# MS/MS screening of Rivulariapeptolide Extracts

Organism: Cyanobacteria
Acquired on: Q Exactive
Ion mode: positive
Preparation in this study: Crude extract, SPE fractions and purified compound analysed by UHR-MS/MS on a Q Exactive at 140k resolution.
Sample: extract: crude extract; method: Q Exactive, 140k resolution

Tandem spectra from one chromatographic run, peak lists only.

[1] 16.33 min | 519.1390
# 0-5%
341.018 283.030 225.043 221.084 91.058
# 5-20%
359.028 344.976 281.051 239.095 223.063 167.055 149.045
# 20-100%
415.036 299.061

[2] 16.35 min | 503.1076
# 0-5%
503.108 433.047 341.018 322.078 283.030 221.084 114.074 91.058
# 5-20%
359.028 344.976 281.051 239.095 149.045
# 20-100%
415.037 299.062 167.055

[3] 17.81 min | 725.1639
# 0-5%
545.457 373.080 344.976 341.018 307.227 295.103 285.010 283.030 233.190 227.022 215.179 149.133 135.117 91.058
# 5-20%
503.108 429.089 415.037 355.070 281.051 239.095 225.043 221.084 167.055 149.045
# 20-100%
359.028 313.274 299.062

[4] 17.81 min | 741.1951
# 0-5%
503.108 342.997 295.103 285.009 283.030 227.022 91.058
# 5-20%
429.089 355.070 344.976 341.018 281.051 239.095 225.043 221.084 167.055 149.045
# 20-100%
415.036 359.028 299.062

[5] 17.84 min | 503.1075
# 0-5%
503.108 367.992 341.018 322.078 283.030 221.084 91.058
# 5-20%
359.028 344.976 281.051 239.095 167.055 149.045
# 20-100%
415.037 299.062

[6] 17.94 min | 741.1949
# 0-5%
503.107 433.047 373.080 342.997 322.077 295.103 285.009 283.030 227.022 114.074
# 5-20%
429.088 355.070 344.976 341.018 281.051 239.095 225.043 221.084 167.055 149.045 91.058
# 20-100%
415.036 359.028 299.061

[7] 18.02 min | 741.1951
# 0-5%
503.107 447.346 373.080 342.997 341.018 322.077 285.009 283.030 227.022 114.074
# 5-20%
429.088 355.070 344.976 281.051 239.095 225.043 221.084 167.055 149.045 91.058
# 20-100%
415.036 359.028 299.061

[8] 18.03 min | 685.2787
# 0-5%
653.252 649.302 635.241 625.221 565.200 475.003 359.028 355.069 167.055 149.045 91.058
# 20-100%
685.278 667.268 607.247

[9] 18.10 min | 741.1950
# 0-5%
503.107 433.047 373.080 342.997 341.018 322.077 285.009 283.030 227.022 114.074
# 5-20%
429.088 355.070 344.976 281.051 239.095 225.043 221.084 167.055 149.045 91.058
# 20-100%
415.036 359.028 299.061

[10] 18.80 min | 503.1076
# 0-5%
503.107 433.047 367.992 341.018 322.077 283.030 190.071
# 5-20%
359.028 344.976 281.051 239.095 221.084 91.058
# 20-100%
415.036 299.061 167.055 149.045

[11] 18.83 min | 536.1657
# 0-5%
519.138 341.018 297.082 283.030 221.084 91.058
# 5-20%
503.107 359.028 344.976 239.095 223.063 167.055 149.045
# 20-100%
415.036 299.061 281.051

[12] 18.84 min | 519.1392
# 0-5%
341.017 322.077 283.030 225.043 221.084 91.058
# 5-20%
359.028 344.976 281.051 239.095 223.063 167.055 149.045
# 20-100%
415.036 299.061

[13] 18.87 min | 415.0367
# 0-5%
399.006 380.135 367.992 362.987 326.965 326.105 257.948 233.226 229.973 191.106 177.091 172.115 153.075 151.075 119.086 116.053 114.074 95.086 93.037 85.102
# 5-20%
91.058
# 20-100%
415.037 344.976

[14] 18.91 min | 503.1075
# 0-5%
503.108 342.997 341.018 283.030 91.058
# 5-20%
359.028 344.976 281.051 239.095 221.084
# 20-100%
415.037 299.062 167.055 149.045

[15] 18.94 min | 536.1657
# 0-5%
519.139 341.018 297.082 283.030 223.063 221.084 91.058
# 5-20%
503.107 359.028 344.976 281.051 239.095 167.055 149.045
# 20-100%
415.036 299.061

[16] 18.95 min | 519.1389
# 0-5%
433.047 341.018 322.078 283.030 225.043 221.084 190.071 114.074
# 5-20%
359.028 344.976 281.051 239.095 223.064 167.055 149.045 91.058
# 20-100%
415.036 299.062

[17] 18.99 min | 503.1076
# 0-5%
503.108 399.005 341.018 322.078 283.030 190.071 114.074
# 5-20%
359.028 344.976 281.051 239.095 221.084 91.058
# 20-100%
415.037 299.062 167.055 149.045

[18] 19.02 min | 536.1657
# 0-5%
519.139 344.976 341.018 322.077 297.082 283.030 223.063 221.084 91.058
# 5-20%
503.107 359.028 281.051 239.095 167.055 149.045
# 20-100%
415.036 299.061

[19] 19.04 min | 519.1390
# 0-5%
367.992 322.078 283.030 225.043 223.064 221.084 190.071 114.074 91.058
# 5-20%
359.028 344.976 281.051 239.095 167.055 149.045
# 20-100%
415.036 299.062

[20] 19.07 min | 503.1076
# 0-5%
503.107 447.347 433.046 367.216 367.205 367.198 367.189 341.018 283.030 190.071 91.058
# 5-20%
359.028 344.976 281.051 239.095 221.084
# 20-100%
415.036 299.061 167.055 149.045

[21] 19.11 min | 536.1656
# 0-5%
519.138 433.047 344.976 341.017 322.077 297.082 283.030 262.253 223.063 221.084 91.058
# 5-20%
503.107 359.028 281.051 239.095 167.055 149.045
# 20-100%
415.036 299.061

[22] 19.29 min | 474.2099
# 0-5%
451.192 433.181 392.184 351.127
# 5-20%
423.170 392.155 369.139
# 20-100%
428.176 410.165 405.160 387.149

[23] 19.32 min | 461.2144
# 0-5%
438.158 420.128 414.161 410.159 408.679 406.677 397.673 388.165 385.153 356.127 248.900 172.977 97.101 85.101 81.070
# 5-20%
438.197 438.172 433.192 420.187 420.150 397.153 391.145 379.159 374.138 373.134
# 20-100%
415.181 397.171 392.148

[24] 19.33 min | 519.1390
# 0-5%
478.188 454.169 450.167 437.163 436.159 431.153 413.143 341.017 322.076 283.029 225.042 221.084 91.058
# 5-20%
455.173 432.157 414.146 359.027 344.975 281.050 239.094 223.063 167.055 149.044
# 20-100%
415.035 299.061

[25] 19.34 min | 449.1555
# 0-5%
428.762 415.132 408.751 399.233 394.139 383.096 367.215 367.204 355.236 122.019 111.117 97.101 95.086 85.101 85.059 83.086 81.070
# 5-20%
449.154 444.149 408.127 399.244 385.112 369.296 364.241
# 20-100%
426.138 421.133 408.249 403.122

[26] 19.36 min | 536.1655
# 0-5%
519.137 433.045 344.975 341.016 322.076 297.081 283.029 221.083 91.057
# 5-20%
503.105 359.027 281.050 239.094 223.063 167.055 149.044
# 20-100%
415.035 299.060

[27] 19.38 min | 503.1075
# 0-5%
439.174 438.197 91.057
# 5-20%
462.172 457.167 457.157 439.200 439.146 434.195 434.141 433.191 421.191 421.146 416.140 397.170 359.027 344.975 281.050 239.094 158.961 149.044
# 20-100%
439.157 416.184 415.181 415.035 398.174 299.060 167.055

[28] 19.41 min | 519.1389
# 0-5%
455.173 450.167 437.163 431.153 414.146 413.143 341.017 283.029 225.042 221.083
# 5-20%
432.157 359.027 344.975 281.050 239.094 223.063 167.055 149.044 91.058
# 20-100%
415.035 299.060

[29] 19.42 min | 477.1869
# 0-5%
477.185 472.179 430.133 424.161 411.127 407.156 395.115 392.814 390.159 389.146 349.158 338.166 95.086
# 5-20%
436.158 436.142 412.122 408.159 408.120 395.217 395.132 390.149 390.110 85.059
# 20-100%
454.169 449.164 431.153 413.143 413.126

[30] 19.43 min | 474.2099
# 0-5%
451.192 433.181 423.171 410.127 392.184 351.128 313.272 148.977 130.966
# 5-20%
392.155 369.139
# 20-100%
428.176 410.166 405.160 387.150

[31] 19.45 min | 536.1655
# 0-5%
519.137 433.046 344.975 297.081 283.029 223.063 221.084 91.058
# 5-20%
503.106 359.027 281.050 239.094 167.055 149.044
# 20-100%
415.035 299.061

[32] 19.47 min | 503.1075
# 0-5%
503.106 462.173 439.175 434.151 421.191 421.146 397.171 221.084
# 5-20%
457.167 457.157 439.201 439.157 439.147 434.195 416.141 415.181 398.174 359.027 344.975 281.050 239.094 158.961 149.044 91.058
# 20-100%
416.185 415.035 299.061 167.055

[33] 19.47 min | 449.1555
# 0-5%
408.752 390.228 384.845 384.825 383.096 369.296 367.205 367.100 366.787 364.241 361.024 317.794 220.934 97.101 91.950 85.102
# 5-20%
449.154 444.149 408.127 385.112 335.805 264.872 248.900 85.059
# 20-100%
426.138 421.133 408.249 403.122

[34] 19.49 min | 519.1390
# 0-5%
455.174 437.163 432.158 414.147 341.017 283.030 225.042 223.063 221.084
# 5-20%
359.028 344.976 281.050 239.094 167.055 149.045 91.058
# 20-100%
415.036 299.061

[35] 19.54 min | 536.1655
# 0-5%
519.138 433.046 344.975 341.017 297.082 283.030 223.063 221.084 91.058
# 5-20%
503.106 359.027 281.050 239.094 167.055 149.045
# 20-100%
415.036 299.061

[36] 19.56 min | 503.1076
# 0-5%
503.106 457.168 457.157 439.201 439.175 439.147 434.195 434.141 433.192 421.192 416.141 415.181 398.174 341.017 283.030 158.961 91.058
# 5-20%
439.157 416.185 359.027 344.976 281.050 239.094 221.084 149.045
# 20-100%
415.036 299.061 167.055

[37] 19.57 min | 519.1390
# 0-5%
433.046 341.017 283.030 225.042 223.063 221.084
# 5-20%
359.027 344.975 281.050 239.094 167.055 149.045 91.058
# 20-100%
415.036 299.061

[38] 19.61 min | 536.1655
# 0-5%
519.137 433.046 344.975 297.082 283.029 223.063 221.084 91.058
# 5-20%
503.106 359.027 281.050 239.094 167.055 149.044
# 20-100%
415.035 299.061

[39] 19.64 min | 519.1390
# 0-5%
341.017 283.030 225.042 221.084
# 5-20%
359.027 344.975 281.050 239.094 223.063 149.045 91.058
# 20-100%
415.035 299.061 167.055

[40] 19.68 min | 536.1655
# 0-5%
519.138 433.046 344.976 341.017 297.082 283.030 225.042 221.084 91.058
# 5-20%
503.107 359.028 281.051 239.094 223.063 167.055 149.045
# 20-100%
415.036 299.061

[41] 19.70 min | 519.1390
# 0-5%
503.106 433.046 283.030 225.042 221.084 91.058
# 5-20%
359.027 344.975 281.050 239.094 223.063 167.055 149.045
# 20-100%
415.036 299.061

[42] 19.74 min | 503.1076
# 0-5%
503.106 433.046 416.186 322.077 283.030 221.084 91.058
# 5-20%
359.028 344.976 281.051 239.094 149.045
# 20-100%
415.036 299.061 167.055

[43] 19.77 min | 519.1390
# 0-5%
283.030 225.042 223.063 221.084
# 5-20%
359.027 344.975 281.050 239.094 167.055 149.045 91.058
# 20-100%
415.036 299.061

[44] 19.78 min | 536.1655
# 0-5%
519.138 433.046 344.976 341.017 297.082 283.030 223.063 221.084 91.058
# 5-20%
503.106 359.028 281.050 239.094 167.055 149.045
# 20-100%
415.036 299.061

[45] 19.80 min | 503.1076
# 0-5%
503.106 433.046 416.184 341.017 283.030 91.058
# 5-20%
359.028 344.976 281.050 239.094 221.084
# 20-100%
415.036 299.061 167.055 149.045

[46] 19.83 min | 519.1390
# 0-5%
433.046 341.017 283.030 225.042 223.063 221.084
# 5-20%
359.027 344.975 281.050 239.094 167.055 149.045 91.058
# 20-100%
415.036 299.061

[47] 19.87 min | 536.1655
# 0-5%
519.138 433.046 341.017 297.082 283.030 223.063 221.084 91.058
# 5-20%
503.106 359.027 344.975 281.050 239.094 167.055 149.045
# 20-100%
415.036 299.061

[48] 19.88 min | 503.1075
# 0-5%
503.106 341.017 283.030 220.934
# 5-20%
359.027 344.976 281.050 239.094 221.084 149.045 91.058
# 20-100%
415.036 299.061 167.055

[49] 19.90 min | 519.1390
# 0-5%
283.030 225.042 223.063 221.084
# 5-20%
359.028 344.976 281.050 239.094 167.055 149.045 91.058
# 20-100%
415.036 299.061

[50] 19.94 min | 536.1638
# 0-5%
519.138 433.047 344.976 341.017 297.082 283.030 223.063 221.084 91.058
# 5-20%
503.107 359.028 281.051 239.094 167.055 149.045
# 20-100%
415.036 299.061

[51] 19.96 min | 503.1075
# 0-5%
503.107 447.346 433.046 341.017 322.077 288.921 283.030 220.934 91.058
# 5-20%
359.028 344.976 281.051 239.094 221.084 149.045
# 20-100%
415.036 299.061 167.055

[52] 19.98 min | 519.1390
# 0-5%
341.017 283.030 225.042 221.084 91.058
# 5-20%
415.036 359.028 344.976 281.050 239.094 223.063 167.055 149.045
# 20-100%
299.061

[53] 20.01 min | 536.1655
# 0-5%
519.138 433.046 344.976 341.017 297.082 283.030 225.042 223.063 221.084 91.058
# 5-20%
503.107 359.028 281.051 239.094 167.055 149.045
# 20-100%
415.036 299.061

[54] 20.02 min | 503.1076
# 0-5%
503.107 434.803 341.017 283.030 221.084 91.058
# 5-20%
359.028 344.976 281.051 239.094 149.045
# 20-100%
415.036 299.061 167.055
